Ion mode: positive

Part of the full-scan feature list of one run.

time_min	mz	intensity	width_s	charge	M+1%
3.34	803.189	2.9e3	3	-	-
3.34	942.620	2.7e3	3	-	-
3.35	952.965	6.0e3	4	-	-
3.35	857.871	5.3e3	3	-	-
3.35	726.620	3.0e3	3	-	-
3.35	240.150	1.3e4	2	-	-
3.35	598.314	8.0e3	3	2	60
3.35	849.960	5.7e3	2	-	-
3.36	536.281	1.7e4	3	2	58
3.36	738.137	1.7e4	2	2	48
3.36	737.888	1.0e4	2	2	139
3.36	747.625	4.8e3	2	2	57
3.36	598.504	3.7e3	2	-	-
3.36	370.506	3.7e3	1	-	-
3.36	598.103	3.6e3	2	-	-
3.36	846.670	3.3e3	4	-	-
3.36	747.378	3.3e3	2	2	123
3.36	598.702	2.8e3	2	-	-
3.36	563.765	7.8e3	3	2	63
3.36	983.506	3.3e3	2	3	160
3.36	257.979	2.9e3	3	-	-
3.37	594.292	5.0e3	3	2	90
3.37	887.891	3.9e3	2	-	-
3.37	942.394	7.3e3	2	2	77
3.37	594.547	5.9e3	3	2	42
3.37	998.937	4.8e3	2	-	-
3.37	641.245	4.0e3	2	3	93
3.38	998.689	8.4e3	5	-	-
3.38	937.408	5.4e3	6	-	-
3.38	885.443	4.2e3	5	-	-
3.38	888.005	3.2e3	3	-	-
3.38	998.809	7.6e3	2	-	-
3.38	996.000	7.5e3	5	-	-
3.38	664.872	3.7e3	4	-	-
3.38	888.056	3.1e3	4	-	-
3.38	126.992	3.0e3	3	-	-
3.39	766.699	7.8e3	3	-	-
3.39	819.436	3.8e3	4	2	83
3.39	655.753	2.7e3	2	-	-
3.39	988.564	1.2e4	2	-	-
